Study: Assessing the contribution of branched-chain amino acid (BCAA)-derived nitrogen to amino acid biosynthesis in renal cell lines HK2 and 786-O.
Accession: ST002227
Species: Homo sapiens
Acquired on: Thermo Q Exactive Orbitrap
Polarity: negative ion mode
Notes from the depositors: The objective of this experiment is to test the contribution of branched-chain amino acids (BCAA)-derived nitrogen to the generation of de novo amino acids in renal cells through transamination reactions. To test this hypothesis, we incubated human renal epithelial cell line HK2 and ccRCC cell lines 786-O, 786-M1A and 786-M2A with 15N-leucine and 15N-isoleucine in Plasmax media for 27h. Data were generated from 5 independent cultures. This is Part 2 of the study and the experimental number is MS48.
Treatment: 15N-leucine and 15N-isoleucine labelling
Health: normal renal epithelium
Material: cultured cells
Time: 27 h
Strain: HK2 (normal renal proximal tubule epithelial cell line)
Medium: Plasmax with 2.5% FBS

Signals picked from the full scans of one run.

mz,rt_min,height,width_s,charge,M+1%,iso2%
350.859,11.82,1.3e5,20,-,-,-
154.036,11.82,6.1e4,13,-,-,-
314.929,11.82,5.7e4,11,-,-,-
233.923,11.84,2.4e5,11,1,14,-
184.967,11.84,1.7e5,55,-,-,-
234.921,11.84,1.5e5,11,-,-,-
292.891,11.84,1.3e5,10,-,-,-
219.061,11.84,9.1e4,11,-,-,-
330.860,11.84,6.6e4,18,-,-,-
311.900,11.84,5.7e4,9,-,-,-
95.980,11.86,5.0e5,10,-,-,-
144.975,11.86,4.0e5,153,-,-,-
162.959,11.86,2.5e5,16,-,-,-
310.901,11.86,1.9e5,11,-,-,-
174.961,11.86,1.6e5,11,-,-,-
222.914,11.86,1.4e5,15,-,-,-
140.978,11.86,8.2e4,21,-,-,-
219.186,11.86,7.8e4,9,-,-,-
94.983,11.86,7.1e4,10,-,-,-
118.926,11.86,6.4e4,15,-,-,-
258.920,11.86,6.1e4,26,-,-,-
118.918,11.86,6.1e4,18,-,-,-
206.949,11.86,5.9e4,16,-,-,-
101.980,11.86,5.4e4,6,-,-,-
146.965,11.88,3.8e5,13,-,-,-
76.970,11.88,3.7e5,18,-,-,-
228.931,11.88,2.7e5,16,-,-,-
192.911,11.88,2.6e5,19,-,-,-
117.928,11.88,2.4e5,14,-,-,-
334.895,11.88,1.5e5,13,-,-,-
142.917,11.88,1.3e5,14,-,-,-
140.919,11.88,1.2e5,16,-,-,-
294.903,11.88,1.1e5,13,-,-,-
328.878,11.88,1.0e5,14,-,-,-
132.923,11.88,9.1e4,15,-,-,-
100.004,11.88,5.1e4,68,-,-,-
195.905,11.90,8.4e5,25,-,-,-
125.900,11.90,3.4e5,10,-,-,-
273.882,11.90,2.5e5,18,-,-,-
208.934,11.90,2.2e5,13,-,-,-
122.967,11.90,2.1e5,19,-,-,-
188.939,11.90,1.3e5,16,-,-,-
114.934,11.90,1.1e5,13,-,-,-
99.925,11.90,1.0e5,57,-,-,-
274.880,11.90,1.0e5,14,-,-,-
194.081,11.90,9.1e4,72,-,-,-
286.911,11.90,8.4e4,4,-,-,-
377.022,11.90,8.0e4,9,-,-,-
199.133,11.90,6.8e4,18,-,-,-
268.923,11.90,5.7e4,11,-,-,-
156.942,11.92,3.0e5,57,-,-,-
355.040,11.92,2.0e5,10,-,-,-
262.906,11.92,1.3e5,13,-,-,-
400.867,11.92,9.6e4,11,-,-,-
231.027,11.92,6.8e4,10,-,-,-
394.850,11.92,6.4e4,10,-,-,-
306.978,11.94,8.9e4,10,-,-,-
222.764,11.94,5.8e4,15,-,-,-
187.097,11.94,5.4e4,8,-,-,-
217.991,11.96,3.8e5,9,-,-,-
112.051,11.96,3.3e5,35,-,-,-
166.957,11.96,1.3e5,21,-,-,-
166.050,11.96,9.0e4,100,-,-,-
314.964,11.96,7.5e4,12,-,-,-
266.087,11.96,6.6e4,11,-,-,-
236.987,11.98,4.0e5,9,-,-,-
154.996,11.98,2.6e5,10,-,-,-
87.008,11.98,1.8e5,49,-,-,-
235.991,11.98,1.0e5,8,-,-,-
115.007,11.98,9.5e4,10,-,-,-
116.959,11.98,8.3e4,62,-,-,-
115.015,11.98,8.2e4,6,-,-,-
114.990,11.98,7.9e4,7,-,-,-
267.957,11.98,7.8e4,10,-,-,-
91.040,12.00,1.2e5,36,-,-,-
172.142,12.00,9.6e4,6,-,-,-
289.017,12.03,6.4e5,5,-,-,-
229.011,12.03,2.4e5,29,-,-,-
384.956,12.03,2.1e5,10,1,36,-
161.993,12.03,9.2e4,10,-,-,-
185.081,12.03,7.8e4,64,-,-,-
215.936,12.05,2.4e5,12,-,-,-
261.108,12.05,2.1e5,11,-,-,-
223.027,12.05,1.1e5,6,-,-,-
221.946,12.05,1.1e5,8,-,-,-
331.947,12.07,6.8e5,5,1,16,-
308.991,12.07,6.4e5,5,-,-,-
274.024,12.07,3.3e5,5,-,-,-
232.939,12.07,3.3e5,5,-,-,-
133.028,12.07,2.3e5,16,-,-,-
132.972,12.07,2.2e5,11,-,-,-
93.001,12.07,1.5e5,406,-,-,-
203.067,12.07,8.1e4,9,-,-,-
260.891,12.07,7.9e4,5,-,-,-
155.071,12.07,7.1e4,6,-,-,-
113.060,12.07,7.0e4,10,-,-,-
118.951,12.09,4.4e5,5,-,-,-
272.946,12.09,2.9e5,5,-,-,-
274.871,12.09,2.1e5,4,-,-,-
308.967,12.09,1.6e5,5,-,-,-
149.096,12.09,1.2e5,388,-,-,-
127.040,12.09,6.9e4,6,-,-,-
141.008,12.09,5.6e4,11,-,-,-
319.036,12.11,1.9e5,14,-,-,-
172.024,12.11,1.5e5,34,-,-,-
207.102,12.11,1.4e5,86,-,-,-
326.988,12.11,7.8e4,5,-,-,-
328.967,12.11,5.2e4,8,-,-,-
152.986,12.13,2.6e5,14,-,-,-
238.976,12.13,2.1e5,9,-,-,-
352.913,12.13,6.6e4,5,-,-,-
100.040,12.15,7.2e4,24,-,-,-
554.821,12.15,6.0e4,6,-,-,-
237.988,12.17,5.4e5,15,-,-,-
259.021,12.17,4.8e5,20,-,-,-
356.998,12.17,2.1e5,24,-,-,-
259.970,12.17,1.4e5,14,-,-,-
195.050,12.17,8.0e4,5,-,-,-
137.940,12.17,7.0e4,11,-,-,-
103.999,12.19,5.9e5,19,-,-,-
96.943,12.19,1.1e5,10,-,-,-
280.035,12.19,1.1e5,13,-,-,-
94.030,12.19,8.7e4,5,-,-,-
131.035,12.19,7.3e4,6,-,-,-
96.979,12.21,5.6e5,6,-,-,-
252.923,12.21,4.2e5,36,-,-,-
176.959,12.21,1.1e5,18,-,-,-
572.788,12.21,9.9e4,6,-,-,-
194.927,12.21,5.6e4,10,-,-,-
180.951,12.23,4.5e5,48,-,-,-
534.803,12.23,2.3e5,33,-,-,-
97.973,12.23,2.1e5,29,-,-,-
196.890,12.23,1.3e5,10,-,-,-
454.812,12.23,1.1e5,6,-,-,-
156.936,12.23,1.1e5,15,-,-,-
214.882,12.23,9.7e4,9,-,-,-
642.787,12.23,8.0e4,6,-,-,-
287.994,12.23,7.3e4,5,-,-,-
335.965,12.23,5.8e4,11,-,-,-
198.917,12.25,6.9e5,28,-,-,-
488.876,12.25,4.9e5,26,-,-,-
232.893,12.25,2.6e5,35,-,-,-
176.943,12.25,2.5e5,33,-,-,-
308.056,12.25,2.2e5,33,-,-,-
189.051,12.25,2.1e5,10,-,-,-
194.916,12.25,2.0e5,12,-,-,-
80.965,12.25,1.7e5,16,-,-,-
180.899,12.25,1.4e5,69,-,-,-
632.780,12.25,1.4e5,29,-,-,-
374.846,12.25,1.4e5,10,-,-,-
312.890,12.25,1.3e5,14,-,-,-
526.822,12.25,1.2e5,13,-,-,-
332.890,12.25,1.1e5,20,-,-,-
652.754,12.25,1.0e5,9,-,-,-
352.889,12.28,1.9e5,13,-,-,-
356.860,12.28,1.7e5,25,-,-,-
125.900,12.28,1.7e5,10,-,-,-
296.868,12.28,1.3e5,13,-,-,-
654.761,12.28,1.1e5,8,-,-,-
189.003,12.28,7.8e4,9,-,-,-
232.901,12.28,7.7e4,18,-,-,-
132.946,12.28,7.3e4,26,-,-,-
394.845,12.30,5.6e5,19,1,6,-
294.926,12.30,3.5e5,33,-,-,-
608.835,12.30,2.4e5,29,-,-,-
330.869,12.30,1.2e5,31,-,-,-
436.826,12.30,1.1e5,6,-,-,-
255.912,12.32,2.4e5,23,-,-,-
134.061,12.32,1.9e5,169,-,-,-
256.909,12.32,1.7e5,16,-,-,-
454.837,12.32,1.5e5,36,-,-,-
586.852,12.32,1.3e5,20,-,-,-
706.810,12.32,1.2e5,11,-,-,-
220.899,12.32,9.3e4,15,-,-,-
543.028,12.32,8.5e4,6,-,-,-
316.868,12.32,7.9e4,10,-,-,-
136.961,12.34,7.6e5,57,-,-,-
84.009,12.34,7.2e5,49,-,-,-
610.798,12.34,5.3e5,24,-,-,-
510.858,12.34,4.5e5,34,-,-,-
136.949,12.34,2.3e5,58,-,-,-
185.901,12.34,1.3e5,39,-,-,-
428.846,12.34,9.6e4,9,-,-,-
195.021,12.34,7.2e4,14,-,-,-
330.901,12.34,6.6e4,15,-,-,-
152.926,12.36,8.3e5,57,-,-,-
535.035,12.36,2.9e5,9,1,15,-
175.946,12.36,2.4e5,35,-,-,-
474.811,12.36,1.8e5,16,-,-,-
523.997,12.36,1.4e5,23,-,-,-
176.911,12.36,1.3e5,23,-,-,-
276.894,12.36,1.2e5,28,-,-,-
194.961,12.36,9.3e4,11,-,-,-
177.939,12.36,9.2e4,19,-,-,-
201.975,12.36,8.8e4,13,-,-,-
412.868,12.36,8.2e4,29,-,-,-
113.024,12.36,7.4e4,6,-,-,-
178.939,12.38,4.8e5,28,-,-,-
234.913,12.38,3.2e5,35,-,-,-
194.919,12.38,2.2e5,18,-,-,-
